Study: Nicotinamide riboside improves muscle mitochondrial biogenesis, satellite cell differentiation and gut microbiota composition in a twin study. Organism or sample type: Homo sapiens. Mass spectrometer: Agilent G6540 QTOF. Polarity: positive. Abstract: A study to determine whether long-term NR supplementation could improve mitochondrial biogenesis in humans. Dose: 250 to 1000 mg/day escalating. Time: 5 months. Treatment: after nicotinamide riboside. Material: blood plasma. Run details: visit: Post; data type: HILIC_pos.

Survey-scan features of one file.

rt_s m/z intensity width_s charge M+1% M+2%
326 386.124 8.4e2 19 1 40 -
326 367.144 6.0e2 8 - - -
326 414.269 5.9e2 24 - - -
326 208.134 5.1e2 7 - - -
326 128.082 4.0e2 12 - - -
327 241.129 1.3e3 3 - - -
327 143.118 7.9e2 5 - - -
327 358.306 5.4e2 15 - - -
327 472.169 5.2e2 12 - - -
328 188.102 1.2e3 3 - - -
328 289.290 4.2e2 4 - - -
328 145.985 4.1e2 15 - - -
328 322.287 5.1e2 8 - - -
328 111.055 4.1e2 4 - - -
329 199.128 7.8e2 13 - - -
329 187.057 5.7e2 3 - - -
329 351.327 5.4e2 12 - - -
329 197.128 3.7e2 10 - - -
330 361.326 2.0e3 16 - - -
330 865.500 4.0e2 10 - - -
330 267.179 3.9e2 6 - - -
330 208.133 8.0e2 10 - - -
330 209.136 4.8e2 10 - - -
330 537.530 4.2e2 12 - - -
330 702.536 4.1e2 27 - - -
331 295.212 9.1e2 8 - - -
331 244.079 5.0e2 12 - - -
331 145.050 4.7e2 9 - - -
331 221.027 1.9e3 12 - - -
331 391.102 1.4e3 12 1 20 -
331 367.142 5.2e2 4 - - -
331 224.175 4.6e2 4 - - -
332 187.059 8.6e2 7 - - -
332 686.437 5.6e2 19 - - -
332 198.158 4.2e2 7 - - -
332 157.133 3.9e2 15 - - -
333 202.070 7.1e2 4 - - -
333 138.059 4.8e2 15 - - -
333 334.138 4.2e2 7 - - -
333 174.131 9.5e2 6 - - -
333 212.174 7.1e2 7 - - -
334 384.346 5.7e2 35 - - -
334 139.051 5.2e2 4 - - -
334 497.423 4.6e2 13 - - -
334 179.127 4.0e2 5 - - -
334 391.341 3.9e2 18 - - -
334 242.221 3.9e2 4 - - -
335 239.149 1.0e3 13 1 25 -
335 469.389 4.4e2 6 - - -
335 294.999 1.6e3 2 - - -
335 463.976 1.2e3 2 - - -
335 281.193 7.5e2 6 - - -
335 231.083 4.8e2 9 - - -
336 382.378 1.2e3 9 - - -
336 212.102 1.1e3 4 - - -
336 251.037 7.4e2 2 - - -
336 185.959 3.8e2 4 - - -
336 123.055 3.8e2 12 - - -
337 111.056 4.9e2 7 - - -
338 383.396 4.6e2 4 - - -
338 584.467 4.4e2 4 1 52 -
338 80.947 7.1e2 3 - - -
338 266.222 5.5e2 13 - - -
338 79.990 5.1e2 4 - - -
339 452.396 1.1e3 10 - - -
339 156.949 3.9e2 7 - - -
339 105.042 1.1e3 3 - - -
339 199.630 9.1e2 3 - - -
339 216.921 6.9e2 4 - - -
339 361.021 4.6e2 7 - - -
339 125.032 4.0e2 8 - - -
340 158.964 2.0e3 4 - - -
340 199.127 1.8e3 5 - - -
340 362.926 1.7e3 2 - - -
340 360.324 1.4e3 3 - - -
340 173.078 1.3e3 5 - - -
340 294.938 1.2e3 3 - - -
340 140.068 1.2e3 3 - - -
340 430.911 1.1e3 2 - - -
340 144.064 1.0e3 2 - - -
340 406.327 6.9e2 4 - - -
340 143.082 4.7e2 4 - - -
340 644.491 4.4e2 36 - - -
341 90.976 1.9e3 4 - - -
341 217.154 9.7e2 3 - - -
341 540.443 9.6e2 12 - - -
341 333.300 4.3e2 13 - - -
341 277.089 1.2e3 2 - - -
341 223.154 8.3e2 20 - - -
341 600.465 7.5e2 46 - - -
341 133.982 6.0e2 4 - - -
341 195.185 5.4e2 4 - - -
342 380.340 8.4e2 4 - - -
342 89.060 4.4e2 5 - - -
342 300.201 4.2e2 7 - - -
342 152.100 4.0e2 6 - - -
342 308.293 9.7e2 7 - - -
342 251.184 8.2e2 17 - - -
342 336.314 6.6e2 4 - - -
342 565.564 5.0e2 10 - - -
342 59.049 4.6e2 7 - - -
343 784.527 7.6e2 4 - - -
343 165.110 5.6e2 10 - - -
343 127.087 4.4e2 9 - - -
344 212.146 1.1e3 27 - - -
344 295.212 7.9e2 24 - - -
344 497.422 6.2e2 7 - - -
344 322.285 6.0e2 21 - - -
344 231.084 5.6e2 4 - - -
344 541.447 4.0e2 20 - - -
344 460.109 4.0e2 4 - - -
344 56.049 1.1e3 6 - - -
344 193.143 9.6e2 7 - - -
344 295.209 6.8e2 13 - - -
344 383.399 6.7e2 3 - - -
344 381.344 3.8e2 4 - - -
345 483.408 8.5e2 23 - - -
345 312.326 7.2e2 13 - - -
345 105.073 4.7e2 5 - - -
346 203.138 6.5e2 2 - - -
346 174.126 4.1e2 5 - - -
346 168.123 1.6e3 21 - - -
346 148.097 9.1e2 3 - - -
346 794.519 8.1e2 2 - - -
346 571.459 5.1e2 9 - - -
346 213.196 4.6e2 6 - - -
346 425.366 4.1e2 30 - - -
347 136.048 1.8e3 3 - - -
347 114.066 1.5e3 4 - - -
347 159.113 7.2e2 4 - - -
347 209.138 6.5e2 18 - - -
347 196.152 3.9e2 9 - - -
348 527.434 7.8e2 38 - - -
348 276.195 5.9e2 14 - - -
349 173.080 7.2e2 10 - - -
349 679.508 4.5e2 8 - - -
349 408.368 1.4e3 84 - - -
349 256.175 6.1e2 23 - - -
349 259.092 5.2e2 6 - - -
349 179.127 4.3e2 20 - - -
350 310.311 1.9e3 104 - - -
350 180.086 1.1e3 6 - - -
350 203.105 1.1e3 4 - - -
350 239.149 9.8e2 35 - - -
350 198.159 9.2e2 7 - - -
350 142.098 5.5e2 29 - - -
350 223.116 4.0e2 5 - - -
350 157.170 1.7e3 25 - - -
350 237.170 1.2e3 20 - - -
350 56.049 9.5e2 4 - - -
350 161.091 7.2e2 4 - - -
350 138.058 7.0e2 4 - - -
351 86.060 1.1e3 3 - - -
351 537.534 9.0e2 9 - - -
351 427.390 8.3e2 3 - - -
351 416.146 6.9e2 4 - - -
351 171.074 5.2e2 4 - - -
351 210.158 4.1e2 6 - - -
351 572.239 4.1e2 4 - - -
351 186.088 3.7e2 4 - - -
352 428.387 7.2e2 4 - - -
352 134.019 6.2e2 3 - - -
352 600.472 6.1e2 6 1 38 -
352 336.320 7.3e2 21 - - -
353 288.290 1.1e3 43 - - -
353 923.008 5.9e2 12 - - -
353 123.056 4.3e2 8 - - -
353 226.159 8.9e2 11 - - -
353 336.309 5.9e2 4 - - -
353 90.935 5.0e2 15 - - -
353 149.023 4.0e2 7 - - -
354 198.088 1.5e3 4 - - -
354 196.126 8.0e2 4 - - -
354 101.034 7.7e2 2 - - -
354 242.222 5.6e2 22 - - -
354 311.314 4.4e2 37 - - -
354 234.221 4.1e2 9 - - -
355 64.015 1.9e3 29 - - -
355 140.043 7.4e2 2 - - -
355 76.039 6.6e2 2 - - -
355 180.089 8.2e2 7 - - -
355 309.226 6.1e2 13 - - -
356 176.103 9.0e2 5 - - -
356 212.149 8.2e2 16 - - -
356 237.233 5.7e2 4 - - -
356 351.329 4.6e2 12 - - -
356 131.162 3.8e2 5 - - -
356 325.200 3.8e2 13 - - -
357 125.107 1.6e3 52 - - -
357 663.453 1.2e3 17 - - -
357 147.113 1.1e3 5 - - -
357 146.081 4.9e2 8 - - -
357 308.293 1.0e3 4 - - -
357 225.132 7.3e2 6 - - -
357 145.985 6.2e2 7 - - -
357 114.055 4.9e2 15 - - -
357 409.369 4.6e2 12 - - -
358 129.102 9.4e2 4 - - -
358 155.082 8.0e2 11 - - -
358 316.321 6.2e2 26 - - -
